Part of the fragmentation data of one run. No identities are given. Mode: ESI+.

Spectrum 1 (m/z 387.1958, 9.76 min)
Abundant (>33%): m/z 387.1964
Less abundant (8-33%): m/z 311.2890 / 339.3515 / 385.2526 / 385.2949
Low abundance (<8%): m/z 345.1347

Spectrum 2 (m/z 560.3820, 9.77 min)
Abundant (>33%): m/z 98.9858 / 105.0289 / 111.0811 / 140.0457 / 222.1402 / 282.2784 / 341.1884 / 345.2753 / 354.2152 / 371.3762 / 384.0627 / 411.2760 / 417.2241 / 437.2416 / 515.2790 / 515.3430 / 519.2655 / 521.5161 / 539.5631 / 557.3250 / 557.4318 / 558.8309

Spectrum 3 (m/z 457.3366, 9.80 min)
Abundant (>33%): m/z 457.3391
Less abundant (8-33%): m/z 83.0859 / 263.2386 / 438.3348
Low abundance (<8%): m/z 149.0482 / 455.3242

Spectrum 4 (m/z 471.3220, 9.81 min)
Abundant (>33%): m/z 471.3274
Less abundant (8-33%): m/z 126.9457 / 152.1492 / 469.3196
Low abundance (<8%): m/z 205.2024 / 241.1663 / 301.2625 / 468.4229 / 468.4685 / 468.5522 / 469.2127 / 469.2824 / 469.4239

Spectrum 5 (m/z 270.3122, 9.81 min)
Abundant (>33%): m/z 270.3148
Low abundance (<8%): m/z 107.0912

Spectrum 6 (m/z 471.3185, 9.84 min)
Abundant (>33%): m/z 117.0688 / 123.1157 / 200.1982 / 210.1113 / 338.9645 / 437.1087 / 441.8446 / 468.3139 / 468.5587 / 469.2063 / 469.2967

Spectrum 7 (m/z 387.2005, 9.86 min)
Abundant (>33%): m/z 385.2652 / 387.2030
Less abundant (8-33%): m/z 152.0918 / 175.1105 / 211.1507 / 283.2264 / 284.1483 / 328.8228 / 341.2101 / 371.2302 / 385.1823 / 385.3443
Low abundance (<8%): m/z 117.0885 / 342.1935 / 359.2108

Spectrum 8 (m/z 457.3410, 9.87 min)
Abundant (>33%): m/z 457.3458
Less abundant (8-33%): m/z 146.0659 / 277.2218 / 455.3443
Low abundance (<8%): m/z 188.1064 / 194.0293 / 353.2231 / 437.3474 / 438.4338 / 441.7377 / 455.1036

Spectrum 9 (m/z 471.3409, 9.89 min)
Abundant (>33%): m/z 231.2115 / 236.0529 / 273.2548 / 394.2463 / 403.1457 / 423.3280 / 468.4088 / 468.4329 / 468.5489

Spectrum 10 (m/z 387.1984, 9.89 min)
Abundant (>33%): m/z 385.2553 / 387.1974
Less abundant (8-33%): m/z 110.1085 / 263.8183 / 341.1935
Low abundance (<8%): m/z 111.0833 / 219.1269 / 221.1430 / 284.1478 / 329.1913 / 338.3351 / 342.1969 / 351.2048 / 359.2102 / 371.2385

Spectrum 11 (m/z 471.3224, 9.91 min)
Abundant (>33%): m/z 471.3270
Low abundance (<8%): m/z 133.0839 / 147.0662 / 267.9702 / 337.1756 / 427.2566 / 452.4053 / 468.2195 / 468.5457 / 469.3827 / 469.5360

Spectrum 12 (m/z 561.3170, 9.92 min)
Abundant (>33%): m/z 559.3802 / 561.3245
Less abundant (8-33%): m/z 264.2605 / 515.3181 / 559.5166
Low abundance (<8%): m/z 103.0845 / 124.0953 / 125.0681 / 160.1196 / 169.1351 / 184.0674 / 258.1782 / 267.1791 / 268.8143 / 310.3155 / 399.2384 / 458.2790 / 515.3723 / 516.3271 / 528.5179 / 558.4171 / 559.6111

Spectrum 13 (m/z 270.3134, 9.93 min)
Abundant (>33%): m/z 270.3170
Low abundance (<8%): m/z 98.9590 / 170.1885

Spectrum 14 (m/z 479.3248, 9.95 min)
Abundant (>33%): m/z 98.9847 / 479.3288
Less abundant (8-33%): m/z 117.0042 / 311.1403 / 477.2960 / 477.3270
Low abundance (<8%): m/z 241.1328 / 299.1909 / 311.2925 / 435.3656 / 476.2983 / 477.0706

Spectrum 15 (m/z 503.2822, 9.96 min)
Abundant (>33%): m/z 503.2823
Less abundant (8-33%): m/z 457.2811 / 458.2828 / 501.3728
Low abundance (<8%): m/z 133.0903 / 168.0571 / 242.9407 / 243.1196 / 270.3255 / 270.9551 / 313.7977 / 360.1937 / 437.1820 / 484.3543 / 500.3918 / 501.3290

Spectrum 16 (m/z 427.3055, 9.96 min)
Abundant (>33%): m/z 427.3035
Low abundance (<8%): m/z 80.9517 / 424.5021 / 425.2118 / 425.3760 / 425.4623

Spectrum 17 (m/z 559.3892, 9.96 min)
Abundant (>33%): m/z 124.0884 / 133.0880 / 139.0754 / 203.1252 / 284.2711 / 515.3237 / 528.2964 / 556.3111 / 556.4351 / 556.5233 / 557.3759
Less abundant (8-33%): m/z 126.0871 / 261.1717 / 375.1855 / 382.1964 / 389.1478 / 421.1483 / 457.2766 / 457.3329 / 543.3653 / 556.3877 / 557.4702

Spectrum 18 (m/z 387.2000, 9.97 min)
Abundant (>33%): m/z 385.2563 / 387.2000
Less abundant (8-33%): m/z 341.2006 / 371.2287
Low abundance (<8%): m/z 149.1294 / 227.0286 / 257.1020

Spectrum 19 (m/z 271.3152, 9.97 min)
Abundant (>33%): m/z 85.1038 / 98.1068 / 113.1339 / 268.7874 / 269.7405 / 271.3156
Less abundant (8-33%): m/z 116.0304 / 160.9491 / 217.1932 / 254.2479

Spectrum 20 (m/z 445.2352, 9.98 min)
Abundant (>33%): m/z 445.2377
Less abundant (8-33%): m/z 341.2003 / 344.9506 / 399.2278 / 443.3326
Low abundance (<8%): m/z 87.0464 / 107.9590 / 149.0469 / 157.1192 / 274.9564 / 331.1712 / 438.8744 / 443.2587

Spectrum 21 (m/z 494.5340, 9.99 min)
Abundant (>33%): m/z 98.9849 / 494.5312
Less abundant (8-33%): m/z 193.1699 / 217.1581 / 225.7880 / 227.2512 / 270.2894 / 274.7842 / 368.3903 / 375.2531 / 449.4086 / 450.9850 / 477.8528 / 491.7428

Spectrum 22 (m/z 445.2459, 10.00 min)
Abundant (>33%): m/z 443.3333 / 445.2436
Less abundant (8-33%): m/z 371.2229 / 399.2340 / 443.3026
Low abundance (<8%): m/z 98.1344 / 277.0700 / 359.0323 / 362.1584 / 383.2050 / 398.2621 / 415.2051 / 443.2477

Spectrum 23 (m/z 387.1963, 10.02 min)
Abundant (>33%): m/z 387.2008
Less abundant (8-33%): m/z 341.1885
Low abundance (<8%): m/z 80.9474 / 134.0807 / 344.9977 / 383.1662 / 385.2561 / 385.2944

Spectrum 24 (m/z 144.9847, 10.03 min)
Abundant (>33%): m/z 121.9658 / 144.9820
Less abundant (8-33%): m/z 131.9585
Low abundance (<8%): m/z 87.0424 / 123.9699

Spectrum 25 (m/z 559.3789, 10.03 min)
Abundant (>33%): m/z 559.3776
Less abundant (8-33%): m/z 87.0448 / 124.0864 / 173.1417 / 515.3063 / 557.3701
Low abundance (<8%): m/z 89.0611 / 125.0826 / 132.0916 / 133.0881 / 196.1122 / 203.1157 / 228.1998 / 265.2094 / 266.1739 / 282.2730 / 306.2723 / 322.2142 / 469.3014 / 496.2021 / 556.3614 / 557.4459

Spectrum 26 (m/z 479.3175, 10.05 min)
Abundant (>33%): m/z 479.3232
Less abundant (8-33%): m/z 206.1255 / 249.0795
Low abundance (<8%): m/z 98.9844 / 195.1169 / 242.2843 / 339.2776 / 348.8011 / 456.2861 / 472.5498 / 476.3112 / 477.1913 / 477.2268 / 477.3194

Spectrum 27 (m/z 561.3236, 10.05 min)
Abundant (>33%): m/z 559.3826 / 561.3282
Less abundant (8-33%): m/z 458.2940 / 559.5275
Low abundance (<8%): m/z 124.0873 / 125.1092 / 153.0865 / 245.0377 / 299.1532 / 310.3138 / 355.6982 / 426.3031 / 457.2742 / 474.2690 / 481.2388 / 483.2820 / 515.3187 / 517.3396 / 533.3323 / 552.4717 / 553.6320 / 558.3760

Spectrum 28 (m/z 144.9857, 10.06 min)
Abundant (>33%): m/z 121.9667 / 144.9826
Less abundant (8-33%): m/z 131.9612
Low abundance (<8%): m/z 121.9366

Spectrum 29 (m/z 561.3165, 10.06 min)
Abundant (>33%): m/z 559.3843 / 559.5157
Less abundant (8-33%): m/z 310.3118 / 515.3206
Low abundance (<8%): m/z 87.0421 / 124.0455 / 140.1431 / 215.1092 / 254.9827 / 282.2918 / 286.1307 / 325.0265 / 326.3040 / 343.3527 / 395.2379 / 457.2681 / 473.0982 / 514.3551 / 558.3663 / 558.6191

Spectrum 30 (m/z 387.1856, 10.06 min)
Abundant (>33%): m/z 175.1601 / 341.1462 / 341.1993 / 342.1927 / 385.2570 / 385.3004
Less abundant (8-33%): m/z 131.0219 / 283.1622 / 304.9858 / 321.3078 / 323.1590 / 371.2204 / 371.3451 / 384.9952 / 385.1459

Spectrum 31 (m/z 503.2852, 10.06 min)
Abundant (>33%): m/z 503.2838
Less abundant (8-33%): m/z 501.3171
Low abundance (<8%): m/z 151.0361 / 315.8049 / 399.2375 / 400.2310 / 437.1935 / 445.9751 / 457.2807 / 488.4890 / 500.3569 / 501.3683

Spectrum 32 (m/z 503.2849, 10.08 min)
Abundant (>33%): m/z 503.2840
Less abundant (8-33%): m/z 485.3490 / 501.3344
Low abundance (<8%): m/z 159.9673 / 177.1100 / 181.9494 / 318.9817 / 334.9636 / 337.1330 / 375.8442 / 383.2752 / 430.3674 / 437.1893 / 437.2384 / 445.2446 / 455.2957 / 457.2642 / 495.8251 / 500.3584

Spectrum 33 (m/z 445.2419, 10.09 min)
Abundant (>33%): m/z 445.2433
Less abundant (8-33%): m/z 399.2324 / 443.2955 / 443.3258
Low abundance (<8%): m/z 162.9157 / 175.1397 / 179.0388 / 258.9966 / 299.1488 / 319.0046 / 400.2412 / 402.9774 / 407.2266

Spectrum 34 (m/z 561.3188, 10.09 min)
Abundant (>33%): m/z 559.3821 / 561.3232
Less abundant (8-33%): m/z 559.5103
Low abundance (<8%): m/z 81.0340 / 117.0907 / 130.0591 / 133.0639 / 158.9651 / 167.0661 / 204.1247 / 271.2788 / 282.2771 / 310.3126 / 321.1712 / 331.1776 / 364.3653 / 457.2808 / 495.2480 / 515.3283 / 516.3258 / 547.3389 / 558.8748

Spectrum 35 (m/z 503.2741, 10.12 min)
Abundant (>33%): m/z 437.1982 / 457.2717
Less abundant (8-33%): m/z 155.0682 / 195.0644 / 300.9974 / 335.1853 / 353.2275 / 379.3360 / 399.2379 / 438.1952 / 458.2750 / 475.2888 / 499.9249 / 500.4634 / 501.3083 / 501.3797

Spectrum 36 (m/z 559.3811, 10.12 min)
Abundant (>33%): m/z 559.3824
Less abundant (8-33%): m/z 203.1450 / 515.3292 / 556.4126
Low abundance (<8%): m/z 87.0464 / 89.0620 / 124.0852 / 233.2327 / 265.7392 / 271.1411 / 306.2784 / 311.2919 / 354.9574 / 357.0817 / 380.0978 / 423.9718 / 429.2922 / 430.2944 / 516.3405 / 555.9287 / 556.3661 / 557.5290

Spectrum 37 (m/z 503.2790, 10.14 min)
Abundant (>33%): m/z 503.2850
Less abundant (8-33%): m/z 89.0602 / 387.4419
Low abundance (<8%): m/z 87.0371 / 241.1022 / 303.1442 / 308.2579 / 335.2082 / 415.2483 / 457.2660 / 501.3022 / 501.3403

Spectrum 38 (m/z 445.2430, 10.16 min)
Abundant (>33%): m/z 443.2963 / 443.3339 / 445.2450
Less abundant (8-33%): m/z 399.2390 / 443.0315
Low abundance (<8%): m/z 161.9242 / 280.9465 / 371.2218

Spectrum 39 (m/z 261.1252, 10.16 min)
Abundant (>33%): m/z 90.9756 / 165.0254 / 242.1566 / 245.1511

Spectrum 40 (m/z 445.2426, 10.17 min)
Abundant (>33%): m/z 445.2433
Less abundant (8-33%): m/z 443.2942 / 443.3428
Low abundance (<8%): m/z 190.1211 / 274.1699 / 287.1890 / 296.3000 / 353.2170 / 392.1356 / 399.2342 / 429.0974

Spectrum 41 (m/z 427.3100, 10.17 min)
Abundant (>33%): m/z 427.3037
Less abundant (8-33%): m/z 139.0763 / 249.1007 / 299.2000 / 340.9295 / 360.1302 / 425.1963 / 425.4906
Low abundance (<8%): m/z 90.9790 / 112.0767 / 144.0943 / 151.0969 / 255.1979 / 299.1233 / 354.2559 / 358.9492 / 381.2043 / 385.1781 / 424.3255

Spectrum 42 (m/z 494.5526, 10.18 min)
Abundant (>33%): m/z 133.0867 / 175.0312 / 175.1317 / 197.9261 / 203.1279 / 204.1870 / 266.8010 / 270.3104 / 289.1487 / 322.8070 / 333.1510 / 354.8535 / 375.2449 / 381.8087 / 421.1935 / 425.8126 / 433.2574 / 441.2270 / 450.9462 / 455.0082 / 489.8106 / 492.5743

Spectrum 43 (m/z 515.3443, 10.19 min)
Abundant (>33%): m/z 84.0464 / 89.0598 / 107.9661 / 226.9006 / 389.2211 / 449.2816 / 497.4616 / 512.3812 / 513.2700 / 513.3713
Less abundant (8-33%): m/z 144.9889 / 457.3334 / 469.3051 / 472.2855 / 487.3267 / 512.5063

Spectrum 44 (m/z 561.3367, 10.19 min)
Abundant (>33%): m/z 559.3840
Less abundant (8-33%): m/z 457.2760 / 515.3258 / 516.3300 / 559.5060
Low abundance (<8%): m/z 125.0666 / 222.1545 / 285.1743 / 310.3037 / 319.1409 / 358.2183 / 433.2747 / 439.2349 / 502.2569 / 513.3434 / 515.2587 / 517.9655 / 556.0543 / 557.7755 / 559.3157 / 559.4595 / 559.6014

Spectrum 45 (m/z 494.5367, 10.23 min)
Abundant (>33%): m/z 90.9744 / 145.1426 / 158.9684 / 187.0367 / 203.1252 / 242.2488 / 251.0496 / 251.1196 / 284.2779 / 308.1877 / 319.1852 / 324.2053 / 410.9965 / 437.2374 / 443.0148 / 459.8122 / 475.0529 / 489.8035 / 491.2955 / 492.2183 / 492.9969

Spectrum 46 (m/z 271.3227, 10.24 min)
Abundant (>33%): m/z 85.1009 / 271.3206
Less abundant (8-33%): m/z 231.1288

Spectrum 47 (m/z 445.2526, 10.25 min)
Abundant (>33%): m/z 399.2304 / 443.2576 / 443.2999 / 443.3374
Less abundant (8-33%): m/z 133.0820 / 161.0745 / 249.2621 / 442.2682 / 442.9893

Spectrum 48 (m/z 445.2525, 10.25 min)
Abundant (>33%): m/z 443.3023 / 443.3170
Less abundant (8-33%): m/z 144.0769 / 184.0769 / 205.1955 / 341.1922 / 360.1858 / 396.9272 / 400.2162 / 403.2976 / 422.4368 / 443.2274 / 443.2550

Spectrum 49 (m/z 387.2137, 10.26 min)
Abundant (>33%): m/z 219.0054 / 341.1874 / 385.2478

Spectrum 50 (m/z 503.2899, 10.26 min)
Abundant (>33%): m/z 200.1711 / 295.0850 / 457.2811 / 501.3400 / 501.3793
Less abundant (8-33%): m/z 93.0679 / 107.0699 / 227.0910 / 379.2305 / 399.2379 / 427.2377 / 458.2807 / 501.2902

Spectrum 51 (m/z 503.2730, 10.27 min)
Abundant (>33%): m/z 102.1293 / 175.1411 / 279.0845 / 318.6906 / 349.1835 / 375.2559 / 375.7043 / 411.2620 / 433.1981 / 457.2760 / 458.2788 / 500.7511 / 501.2594 / 501.3781

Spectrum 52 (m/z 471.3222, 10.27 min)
Abundant (>33%): m/z 471.3286
Less abundant (8-33%): m/z 101.0736 / 109.1038
Low abundance (<8%): m/z 206.1933 / 312.8907 / 408.2070 / 464.2524 / 468.2982 / 469.3177

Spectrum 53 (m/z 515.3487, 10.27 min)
Abundant (>33%): m/z 515.3560
Less abundant (8-33%): m/z 469.3157
Low abundance (<8%): m/z 80.0509 / 243.0770 / 296.9775 / 310.0747 / 342.8602 / 349.2480 / 440.8268 / 449.2054 / 451.1472 / 457.3400 / 458.3519 / 489.7919 / 509.7939 / 511.0266 / 512.3948 / 512.5191 / 513.3574 / 513.4039

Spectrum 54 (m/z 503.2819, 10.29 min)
Abundant (>33%): m/z 503.2823
Less abundant (8-33%): m/z 376.2343 / 457.2771 / 501.3567
Low abundance (<8%): m/z 235.0888 / 283.1148 / 283.1557 / 343.1700 / 399.2517 / 401.2997 / 456.6581 / 458.2820 / 500.3657 / 501.3110

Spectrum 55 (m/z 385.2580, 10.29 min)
Abundant (>33%): m/z 383.2794 / 385.2545
Less abundant (8-33%): m/z 93.0681 / 135.1154 / 341.1932 / 358.8677 / 383.1408 / 383.2024 / 383.3174

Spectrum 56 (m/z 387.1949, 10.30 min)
Abundant (>33%): m/z 387.1987
Less abundant (8-33%): m/z 260.9994 / 385.2545 / 385.3013
Low abundance (<8%): m/z 127.1444 / 139.1113 / 148.1060 / 165.0532 / 341.1900

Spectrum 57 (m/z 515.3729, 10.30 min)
Abundant (>33%): m/z 75.0356 / 147.1168 / 256.2605 / 328.2007 / 411.2445 / 429.2535 / 445.2571 / 455.3418 / 506.8107 / 512.3353

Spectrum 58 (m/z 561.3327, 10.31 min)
Abundant (>33%): m/z 559.3773 / 559.5207 / 561.3259
Less abundant (8-33%): m/z 515.3177
Low abundance (<8%): m/z 87.0446 / 125.0869 / 185.1129 / 212.0435 / 277.8245 / 310.3101 / 394.9508 / 402.2219 / 445.2620 / 458.2415 / 473.2621 / 497.4322 / 513.3819 / 516.3238 / 519.4501 / 552.0027 / 558.3715 / 559.2419

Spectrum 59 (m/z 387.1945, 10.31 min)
Abundant (>33%): m/z 341.1949 / 385.2553 / 385.2869
Less abundant (8-33%): m/z 80.9473 / 97.0998 / 243.0669 / 303.0132 / 317.1725 / 327.2166 / 342.1926 / 385.2168

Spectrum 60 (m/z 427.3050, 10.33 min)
Abundant (>33%): m/z 427.3046
Low abundance (<8%): m/z 343.1171 / 380.2594 / 384.3447 / 386.1817 / 411.3743 / 425.1594

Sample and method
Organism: Homo sapiens
Mass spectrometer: maXis
Study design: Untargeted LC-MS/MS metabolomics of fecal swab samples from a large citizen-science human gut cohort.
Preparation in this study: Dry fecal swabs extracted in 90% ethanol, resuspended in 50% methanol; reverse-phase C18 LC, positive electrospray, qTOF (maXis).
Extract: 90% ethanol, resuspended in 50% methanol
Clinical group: unhealthy (not otherwise specified)
Material: feces
Title: AmericanGut3K dataset
Repository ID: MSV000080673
